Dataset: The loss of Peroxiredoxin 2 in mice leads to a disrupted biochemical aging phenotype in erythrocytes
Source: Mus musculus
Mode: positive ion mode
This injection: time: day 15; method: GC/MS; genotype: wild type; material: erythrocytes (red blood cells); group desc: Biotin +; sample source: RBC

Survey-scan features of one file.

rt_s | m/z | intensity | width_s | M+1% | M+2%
558 | 133.1 | 3.4e5 | 2 | - | -
558 | 105.1 | 3.2e5 | 1 | - | -
561 | 73.0 | 5.0e6 | 1 | 10 | 13
561 | 277.2 | 4.0e6 | 1 | 22 | 8
561 | 292.3 | 1.7e6 | 1 | 27 | 8
561 | 57.1 | 9.2e5 | 1 | 6 | 9
561 | 221.2 | 8.3e5 | 1 | 15 | 8
561 | 276.5 | 4.1e5 | 1 | - | -
561 | 72.3 | 3.5e5 | 2 | - | -
565 | 73.1 | 7.5e5 | 2 | - | -
565 | 84.1 | 7.2e5 | 1 | 8 | 5
565 | 156.1 | 5.0e5 | 1 | - | -
567 | 260.2 | 4.0e5 | 1 | 16 | 11
573 | 188.0 | 3.1e5 | 1 | 23 | -
573 | 317.3 | 1.0e6 | 1 | 30 | 21
573 | 126.1 | 6.7e5 | 1 | - | -
573 | 72.2 | 6.4e5 | 2 | - | -
573 | 146.3 | 3.2e5 | 2 | - | -
574 | 73.0 | 7.3e6 | 1 | 10 | 11
574 | 227.2 | 4.0e6 | 1 | 23 | 12
574 | 147.1 | 3.0e6 | 1 | - | -
574 | 203.2 | 2.2e6 | 1 | 20 | 10
574 | 128.1 | 1.1e6 | 1 | - | -
574 | 216.2 | 8.3e5 | 1 | 23 | 28
574 | 156.1 | 8.2e5 | 1 | - | -
574 | 148.1 | 6.1e5 | 1 | - | -
574 | 188.2 | 4.9e5 | 1 | 15 | 23
574 | 155.2 | 4.2e5 | 1 | - | -
574 | 211.2 | 3.4e5 | 1 | 20 | 30
574 | 145.7 | 3.3e5 | 1 | - | -
574 | 127.7 | 3.4e5 | 1 | - | -
583 | 115.5 | 7.1e5 | 2 | - | -
583 | 243.3 | 4.0e5 | 1 | 25 | 11
583 | 73.0 | 2.2e7 | 1 | - | -
583 | 117.0 | 1.6e7 | 1 | 11 | 3
583 | 75.0 | 1.4e7 | 1 | 8 | 5
583 | 271.2 | 1.3e7 | 1 | 23 | 6
583 | 129.0 | 6.9e6 | 1 | - | -
583 | 132.1 | 4.5e6 | 1 | - | -
583 | 145.1 | 3.6e6 | 1 | 14 | -
583 | 74.1 | 3.5e6 | 1 | - | -
583 | 55.1 | 3.3e6 | 1 | - | -
583 | 131.1 | 2.9e6 | 1 | - | -
583 | 72.1 | 2.0e6 | 2 | - | -
583 | 116.0 | 2.0e6 | 1 | - | -
583 | 69.1 | 1.5e6 | 1 | - | -
583 | 130.1 | 1.3e6 | 1 | - | -
583 | 270.4 | 1.2e6 | 2 | - | -
583 | 57.1 | 1.1e6 | 1 | - | -
583 | 133.1 | 8.7e5 | 1 | - | -
583 | 61.1 | 6.9e5 | 1 | 7 | 5
583 | 95.1 | 6.5e5 | 1 | - | -
583 | 67.1 | 6.5e5 | 1 | - | -
583 | 56.1 | 6.2e5 | 1 | - | -
583 | 81.2 | 6.0e5 | 1 | - | -
583 | 143.2 | 5.9e5 | 2 | - | -
583 | 201.2 | 5.9e5 | 1 | 23 | -
583 | 227.2 | 5.4e5 | 1 | - | -
583 | 83.1 | 5.4e5 | 1 | - | -
583 | 71.1 | 4.7e5 | 1 | - | -
583 | 97.1 | 4.7e5 | 1 | - | -
583 | 144.2 | 4.7e5 | 1 | - | -
583 | 98.1 | 4.6e5 | 1 | - | -
583 | 269.5 | 4.6e5 | 2 | - | -
583 | 59.1 | 4.6e5 | 1 | - | -
583 | 159.1 | 3.9e5 | 1 | 15 | 9
583 | 127.8 | 3.9e5 | 1 | - | -
583 | 68.1 | 3.7e5 | 1 | - | -
583 | 58.1 | 3.7e5 | 1 | - | -
583 | 54.2 | 3.5e5 | 1 | - | -
583 | 185.1 | 3.4e5 | 2 | - | -
583 | 84.1 | 3.2e5 | 1 | - | -
583 | 70.1 | 3.1e5 | 2 | - | -
584 | 299.1 | 9.7e5 | 1 | 19 | 16
584 | 357.2 | 7.1e5 | 1 | 25 | 12
589 | 253.1 | 5.5e5 | 1 | 18 | 11
590 | 156.1 | 1.4e6 | 1 | 13 | 7
590 | 155.2 | 6.9e5 | 1 | - | -
590 | 73.0 | 2.0e6 | 1 | 11 | 22
590 | 147.1 | 6.4e5 | 1 | - | -
601 | 387.3 | 3.5e5 | 1 | 40 | -
601 | 217.1 | 1.7e6 | 2 | - | -
601 | 299.1 | 1.6e6 | 1 | - | -
601 | 357.1 | 9.4e5 | 1 | 25 | 11
601 | 101.1 | 5.9e5 | 1 | - | -
601 | 211.1 | 5.8e5 | 1 | - | -
601 | 301.1 | 5.1e5 | 1 | - | -
601 | 315.2 | 4.6e5 | 1 | 21 | 23
602 | 73.0 | 2.5e7 | 1 | 9 | 8
602 | 218.1 | 2.3e7 | 1 | 20 | 9
602 | 226.1 | 1.0e7 | 1 | 23 | -
602 | 147.1 | 4.4e6 | 2 | 19 | 10
602 | 228.2 | 3.3e6 | 1 | 20 | 6
602 | 100.1 | 2.1e6 | 1 | - | -
602 | 300.1 | 1.3e6 | 1 | - | -
602 | 225.1 | 1.3e6 | 1 | - | -
602 | 125.0 | 1.1e6 | 1 | 15 | -
602 | 216.4 | 8.2e5 | 1 | - | -
602 | 146.3 | 7.7e5 | 2 | - | -
602 | 133.1 | 6.6e5 | 1 | 15 | 25
